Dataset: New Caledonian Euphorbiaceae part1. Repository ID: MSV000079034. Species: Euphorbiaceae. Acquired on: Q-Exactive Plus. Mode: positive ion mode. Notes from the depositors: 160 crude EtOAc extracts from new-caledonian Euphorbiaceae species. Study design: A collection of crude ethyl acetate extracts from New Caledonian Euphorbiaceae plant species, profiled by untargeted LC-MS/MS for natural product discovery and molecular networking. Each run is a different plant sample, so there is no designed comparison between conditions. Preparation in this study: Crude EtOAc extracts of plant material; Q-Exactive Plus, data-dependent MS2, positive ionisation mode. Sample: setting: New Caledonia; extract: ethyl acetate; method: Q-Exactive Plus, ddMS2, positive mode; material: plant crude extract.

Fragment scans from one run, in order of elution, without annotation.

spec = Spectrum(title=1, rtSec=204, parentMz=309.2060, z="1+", peaks={81.0704: 0.224, 85.0652: 0.214, 93.0700: 0.093, 95.0859: 0.263, 105.0700: 0.092, 107.0857: 0.207, 109.1015: 0.092, 119.0856: 0.245, 121.1012: 1.000, 131.0853: 0.123, 133.1012: 0.086, 135.1170: 0.103, 137.0960: 0.127, 145.1011: 0.236, 157.1008: 0.149, 171.1165: 0.178, 201.1641: 0.092, 203.1792: 0.265, 227.1792: 0.651, 231.1735: 0.103, 245.1898: 0.380, 273.1844: 0.175})

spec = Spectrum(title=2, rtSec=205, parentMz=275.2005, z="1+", peaks={67.0548: 0.341, 69.0703: 0.322, 81.0703: 0.691, 91.0545: 0.340, 93.0701: 0.438, 95.0859: 0.566, 105.0700: 0.697, 107.0857: 0.438, 109.1012: 0.359, 119.0855: 0.825, 121.1009: 0.372, 131.0854: 0.374, 133.1011: 1.000, 135.1169: 0.318, 145.1012: 0.355, 147.1164: 0.784, 149.1325: 0.324, 159.1164: 0.329, 161.1317: 0.361, 173.1320: 0.264, 229.1954: 0.342, 275.1996: 0.982})

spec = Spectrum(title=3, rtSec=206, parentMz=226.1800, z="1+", peaks={55.0548: 0.258, 57.0705: 0.202, 67.0548: 0.246, 69.0704: 0.325, 79.0546: 0.167, 81.0703: 0.620, 83.0859: 0.775, 93.0700: 0.260, 95.0858: 0.561, 97.0649: 0.165, 97.1013: 0.567, 100.0759: 0.138, 107.0856: 0.407, 111.0804: 0.163, 121.1011: 0.382, 124.1119: 0.136, 125.0961: 0.140, 163.1477: 0.648, 171.1163: 0.165, 173.1323: 0.138, 180.1743: 1.000, 226.1800: 0.322})

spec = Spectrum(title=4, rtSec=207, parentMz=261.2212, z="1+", peaks={81.0703: 0.482, 93.0701: 0.298, 95.0858: 1.000, 97.1013: 0.223, 107.0857: 0.370, 109.1012: 0.425, 119.0856: 0.216, 121.1012: 0.489, 123.1168: 0.487, 133.1011: 0.227, 135.1166: 0.570, 147.1165: 0.419, 149.1322: 0.604, 159.1164: 0.225, 161.1321: 0.352, 163.1478: 0.221, 173.1321: 0.292, 187.1478: 0.387, 201.1634: 0.205, 205.1583: 0.233, 243.2103: 0.715, 261.2207: 0.996})

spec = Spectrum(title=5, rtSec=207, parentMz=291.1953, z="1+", peaks={81.0702: 0.310, 93.0701: 0.133, 95.0858: 0.525, 97.0650: 0.142, 105.0700: 0.166, 107.0856: 0.156, 109.1013: 0.186, 119.0857: 0.156, 121.1009: 0.202, 133.1009: 0.140, 137.0958: 0.409, 145.1008: 0.185, 147.1166: 0.221, 151.1116: 0.177, 157.1005: 0.116, 171.1166: 0.211, 173.1326: 0.201, 227.1790: 1.000, 228.1828: 0.135, 245.1896: 0.537, 273.1839: 0.193, 291.1949: 0.200})

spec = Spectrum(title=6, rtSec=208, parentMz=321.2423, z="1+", peaks={81.0704: 0.730, 93.0702: 0.521, 95.0859: 0.900, 105.0704: 0.338, 107.0858: 0.796, 109.1013: 0.703, 119.0858: 0.488, 121.1012: 0.625, 123.1168: 0.494, 131.0854: 0.315, 133.1012: 0.724, 135.1169: 1.000, 145.1014: 0.437, 147.1167: 0.399, 149.1323: 0.351, 159.1170: 0.338, 161.1328: 0.399, 173.1321: 0.288, 227.1790: 0.402, 267.2106: 0.321, 285.2203: 0.479, 303.2315: 0.427})

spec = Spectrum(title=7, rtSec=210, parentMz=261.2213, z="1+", peaks={67.0548: 0.323, 79.0547: 0.289, 81.0703: 0.671, 93.0702: 0.604, 95.0858: 0.915, 105.0701: 0.262, 107.0857: 0.673, 109.1014: 0.392, 119.0857: 0.335, 121.1012: 0.810, 123.1166: 0.262, 131.0856: 0.267, 133.1013: 0.285, 135.1167: 0.665, 147.1165: 0.442, 149.1322: 0.515, 159.1163: 0.281, 161.1321: 0.405, 173.1327: 0.280, 201.0908: 0.583, 243.2100: 0.562, 261.2209: 1.000})

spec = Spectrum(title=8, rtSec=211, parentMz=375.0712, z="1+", peaks={165.0541: 0.023, 314.0421: 0.028, 317.0292: 0.032, 342.0365: 0.198, 343.0404: 0.025, 345.0234: 0.100, 360.0471: 1.000, 361.0506: 0.109, 375.0712: 0.132})

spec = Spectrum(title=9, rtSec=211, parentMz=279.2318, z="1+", peaks={55.0549: 0.118, 67.0547: 0.702, 69.0704: 0.320, 71.0495: 0.106, 79.0545: 0.181, 81.0703: 0.937, 83.0859: 0.198, 93.0701: 0.302, 95.0858: 1.000, 97.1015: 0.110, 107.0856: 0.281, 109.1013: 0.542, 119.0854: 0.105, 121.1011: 0.335, 123.1167: 0.260, 133.1011: 0.134, 135.1165: 0.243, 147.1161: 0.124, 149.0233: 0.293, 149.1323: 0.134, 261.2211: 0.144, 279.2314: 0.121})

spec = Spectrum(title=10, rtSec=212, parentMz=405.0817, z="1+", peaks={114.0916: 0.121, 311.0200: 0.045, 326.0399: 0.025, 329.0283: 0.116, 339.0143: 0.023, 343.0450: 0.161, 344.0499: 0.023, 347.0370: 0.046, 354.0393: 0.021, 357.0235: 0.484, 358.0265: 0.057, 360.0108: 0.022, 361.0552: 0.210, 372.0461: 0.248, 375.0343: 1.000, 376.0373: 0.104, 390.0576: 0.613, 391.0608: 0.078, 405.0801: 0.098})

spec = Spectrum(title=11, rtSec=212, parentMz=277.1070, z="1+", peaks={81.0703: 0.031, 93.0700: 0.034, 95.0857: 0.029, 107.0857: 0.036, 109.1007: 0.022, 121.1011: 0.038, 135.1160: 0.024, 151.0389: 0.029, 189.0543: 0.100, 190.0609: 0.023, 207.0649: 0.500, 208.0680: 0.034, 219.0645: 0.049, 231.1013: 0.071, 235.0597: 1.000, 236.0630: 0.077, 241.0853: 0.046, 259.0961: 0.123, 277.1067: 0.357})

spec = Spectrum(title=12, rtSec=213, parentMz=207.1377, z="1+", peaks={75.0446: 0.152, 81.0702: 0.223, 91.0543: 0.161, 97.0650: 0.168, 105.0700: 0.659, 107.0858: 0.216, 109.0649: 0.383, 111.0806: 0.290, 115.9641: 0.292, 119.0854: 0.454, 131.0855: 0.337, 133.1010: 0.232, 143.0852: 0.285, 145.1010: 0.520, 147.0802: 0.326, 147.1166: 1.000, 151.0752: 0.184, 161.1321: 0.398, 171.1165: 0.411, 184.9689: 0.271, 189.1271: 0.786, 207.1369: 0.292})

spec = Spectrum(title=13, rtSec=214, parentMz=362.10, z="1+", peaks={269.0432: 0.039, 285.0390: 0.043, 297.0389: 0.227, 298.0425: 0.082, 300.0623: 0.083, 301.0667: 0.032, 303.0495: 0.399, 304.0528: 0.110, 311.0543: 0.067, 312.0592: 0.024, 313.0329: 0.033, 316.0562: 0.026, 328.0573: 0.819, 329.0614: 0.377, 330.0662: 0.054, 331.0443: 0.441, 332.0478: 0.147, 345.0601: 0.939, 346.0664: 1.000, 347.0708: 0.295, 348.0738: 0.028, 362.0947: 0.508})

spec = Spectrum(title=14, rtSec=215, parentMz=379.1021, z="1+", peaks={140.1180: 0.134, 181.0493: 0.572, 199.0389: 0.235, 203.0704: 0.182, 216.0416: 0.196, 231.0648: 0.852, 244.0363: 0.668, 245.0431: 0.217, 259.0596: 0.676, 261.0391: 0.134, 262.0466: 0.299, 263.0910: 1.000, 276.0624: 0.318, 277.0700: 0.385, 286.0468: 0.279, 287.0543: 0.430, 288.0602: 0.141, 289.0345: 0.249, 291.0861: 0.222, 304.0572: 0.384, 319.0811: 0.536, 337.0912: 0.418})

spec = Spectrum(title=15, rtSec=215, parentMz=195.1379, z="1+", peaks={67.0548: 0.521, 69.0704: 0.183, 79.0546: 0.285, 81.0339: 0.182, 81.0703: 1.000, 83.0495: 0.121, 83.0859: 0.159, 91.0546: 0.295, 93.0702: 0.641, 95.0858: 0.446, 97.0651: 0.122, 105.0701: 0.117, 107.0857: 0.303, 117.0700: 0.172, 121.1013: 0.133, 131.0854: 0.181, 133.1011: 0.456, 135.1168: 0.623, 149.1323: 0.277, 159.1166: 0.249, 177.1274: 0.192, 195.1374: 0.221})

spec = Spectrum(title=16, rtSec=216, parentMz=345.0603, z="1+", peaks={63.9683: 0.027, 63.9721: 0.024, 74.0605: 0.064, 285.0387: 0.121, 286.0448: 0.025, 301.0342: 0.041, 302.0393: 0.022, 312.0262: 0.039, 313.0338: 1.000, 314.0387: 0.150, 315.0130: 0.120, 329.0291: 0.074, 330.0365: 0.960, 331.0396: 0.095, 345.0601: 0.768})

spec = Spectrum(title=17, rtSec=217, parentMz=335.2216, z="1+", peaks={81.0703: 0.127, 93.0699: 0.145, 95.0858: 0.179, 97.1015: 0.114, 107.0856: 0.215, 109.1015: 0.112, 121.1011: 0.263, 123.0804: 0.102, 125.0961: 0.344, 135.0801: 0.142, 139.0752: 0.283, 139.1116: 0.177, 145.1009: 0.098, 149.0958: 0.211, 153.0907: 0.095, 167.1064: 1.000, 201.1272: 0.145, 261.1492: 0.109, 279.1595: 0.120, 299.2004: 0.108, 317.2101: 0.148, 335.2198: 0.201})

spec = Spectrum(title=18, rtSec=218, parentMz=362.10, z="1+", peaks={74.0605: 0.054, 272.0671: 0.032, 285.0388: 0.033, 286.0459: 0.035, 300.0257: 0.048, 300.0623: 0.058, 301.0323: 0.032, 301.0684: 0.051, 303.0494: 0.057, 313.0338: 0.043, 315.0484: 0.033, 317.0646: 0.043, 328.0574: 0.045, 329.0633: 0.053, 331.0445: 0.879, 332.0479: 0.305, 333.0497: 0.028, 345.0601: 0.252, 346.0677: 1.000, 347.0713: 0.381, 348.0735: 0.038, 362.0948: 0.369})

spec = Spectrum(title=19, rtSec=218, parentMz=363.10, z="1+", peaks={74.0594: 0.172, 74.0641: 0.025, 286.0420: 0.028, 287.0488: 0.026, 301.0291: 0.049, 301.0655: 0.064, 302.0353: 0.024, 302.0719: 0.038, 304.0535: 0.050, 314.0377: 0.042, 315.0430: 0.025, 316.0525: 0.035, 318.0684: 0.036, 329.0612: 0.052, 330.0673: 0.040, 331.0430: 0.094, 332.0479: 0.808, 333.0502: 0.236, 346.0642: 0.308, 347.0712: 1.000, 348.0736: 0.334, 363.0972: 0.296})

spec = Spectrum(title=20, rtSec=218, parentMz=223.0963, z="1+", peaks={62.0191: 0.052, 63.9497: 0.065, 95.0856: 0.024, 105.0700: 0.024, 117.0698: 0.022, 119.0856: 0.046, 147.0804: 0.023, 151.1115: 0.024, 155.9746: 0.077, 156.9823: 0.031, 163.0752: 0.045, 165.0908: 0.080, 175.0751: 0.051, 177.0911: 0.046, 177.9559: 0.076, 179.0699: 0.026, 190.0617: 0.037, 191.0695: 0.022, 193.0491: 0.022, 193.0858: 0.096, 208.0728: 0.195, 223.0962: 1.000})

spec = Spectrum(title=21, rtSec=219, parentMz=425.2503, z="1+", peaks={67.9963: 0.019, 69.0701: 0.019, 81.0699: 0.016, 93.0701: 0.020, 95.0859: 0.033, 107.0857: 0.028, 109.1014: 0.017, 114.0911: 0.039, 119.0856: 0.020, 123.1174: 0.017, 133.1011: 0.024, 145.1009: 0.030, 159.1166: 0.021, 161.1323: 0.018, 173.1322: 0.020, 189.1629: 0.030, 201.1626: 0.020, 216.0779: 0.020, 231.1745: 0.018, 269.1348: 0.022, 369.2242: 0.039, 425.2509: 1.000})

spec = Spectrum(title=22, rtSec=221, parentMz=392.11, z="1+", peaks={149.0230: 0.057, 285.0390: 0.058, 315.0492: 0.090, 327.0490: 0.096, 329.0286: 0.070, 330.0726: 0.082, 333.0598: 0.366, 334.0633: 0.143, 343.0442: 0.203, 344.0480: 0.096, 345.0590: 0.067, 347.0747: 0.058, 358.0677: 0.516, 359.0721: 0.320, 360.0783: 0.064, 361.0547: 1.000, 362.0582: 0.458, 363.0607: 0.063, 375.0704: 0.628, 376.0767: 0.849, 377.0811: 0.349, 392.1049: 0.490})

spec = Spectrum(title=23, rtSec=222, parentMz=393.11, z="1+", peaks={286.0424: 0.040, 316.0531: 0.079, 328.0530: 0.094, 330.0322: 0.077, 331.0768: 0.076, 333.0590: 0.075, 334.0635: 0.345, 335.0654: 0.098, 344.0479: 0.212, 345.0508: 0.075, 346.0636: 0.065, 348.0788: 0.052, 358.0677: 0.045, 359.0715: 0.548, 360.0753: 0.248, 361.0510: 0.104, 362.0584: 1.000, 363.0606: 0.363, 376.0744: 0.685, 377.0804: 0.776, 378.0837: 0.224, 393.1076: 0.380})

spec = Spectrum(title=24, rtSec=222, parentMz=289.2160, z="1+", peaks={69.0705: 0.154, 81.0704: 0.234, 95.0860: 0.562, 107.0859: 0.334, 109.1015: 0.297, 121.1014: 0.452, 123.1171: 0.209, 133.1012: 0.242, 135.1169: 0.467, 147.1169: 0.467, 149.1325: 0.403, 159.1168: 0.205, 161.1325: 0.336, 163.1481: 0.204, 173.1326: 0.308, 187.1482: 0.453, 193.1223: 0.176, 201.1637: 0.183, 219.1379: 0.191, 233.1536: 0.152, 243.2108: 1.000, 289.2162: 0.373})

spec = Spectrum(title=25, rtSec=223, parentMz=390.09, peaks={285.0392: 0.041, 299.0549: 0.027, 302.0783: 0.024, 315.0497: 0.070, 327.0499: 0.090, 329.0291: 0.070, 330.0729: 0.078, 331.0445: 0.021, 333.0604: 0.313, 343.0448: 0.183, 345.0604: 0.058, 347.0761: 0.053, 358.0684: 0.534, 359.0761: 0.075, 361.0554: 1.000, 375.0710: 0.654, 376.0787: 0.631})

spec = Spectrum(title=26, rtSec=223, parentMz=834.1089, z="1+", peaks={705.0538: 0.410, 720.0743: 0.277, 733.0471: 0.355, 734.0510: 0.143, 738.0909: 0.165, 746.0247: 0.246, 748.0725: 1.000, 749.0758: 0.291, 761.0431: 0.341, 762.0477: 0.167, 763.0910: 0.192, 774.0224: 0.216, 776.0667: 0.761, 777.0705: 0.209, 789.0387: 0.431, 790.0466: 0.301, 791.0811: 0.131, 804.0615: 0.934, 805.0662: 0.406, 818.0705: 0.146, 819.0823: 0.351, 820.0880: 0.180})

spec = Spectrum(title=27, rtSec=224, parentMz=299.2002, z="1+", peaks={55.0550: 0.295, 81.0704: 0.289, 83.0861: 0.583, 95.0860: 0.414, 97.1016: 0.406, 109.1015: 0.270, 117.0701: 0.320, 131.0857: 0.732, 143.0856: 0.378, 145.1014: 0.465, 157.1013: 0.268, 161.0597: 0.424, 175.0755: 0.855, 187.0755: 0.583, 189.0909: 0.673, 201.0914: 0.327, 203.1068: 0.308, 215.1067: 0.294, 229.1228: 0.277, 253.1954: 0.567, 271.1694: 1.000, 299.2007: 0.960})

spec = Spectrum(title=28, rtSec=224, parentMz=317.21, peaks={69.0704: 0.252, 81.0705: 0.336, 83.0859: 0.366, 95.0859: 0.556, 107.0858: 0.364, 109.1016: 0.447, 117.0700: 0.422, 131.0857: 0.567, 135.1172: 0.269, 145.1011: 0.583, 161.0599: 0.375, 171.1169: 0.349, 175.0756: 0.656, 187.0755: 0.362, 189.0911: 0.954, 217.1223: 0.563, 253.1951: 0.415, 271.1695: 0.685, 271.2054: 0.339, 281.1914: 0.299, 299.2015: 1.000, 317.2109: 0.481})

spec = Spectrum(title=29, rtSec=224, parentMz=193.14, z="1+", peaks={72.0450: 0.040, 100.0760: 0.077, 119.0493: 1.000, 120.0526: 0.173, 193.1417: 0.124})

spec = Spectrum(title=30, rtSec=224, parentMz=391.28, peaks={149.0230: 0.060, 285.0386: 0.048, 299.0552: 0.025, 315.0502: 0.057, 327.0500: 0.089, 329.0301: 0.065, 330.0730: 0.082, 331.0786: 0.028, 333.0604: 0.346, 334.0638: 0.039, 343.0443: 0.180, 344.0498: 0.033, 345.0599: 0.059, 346.0312: 0.024, 347.0757: 0.048, 358.0682: 0.602, 359.0735: 0.138, 361.0554: 1.000, 362.0592: 0.155, 375.0707: 0.606, 376.0782: 0.739, 377.0823: 0.113})
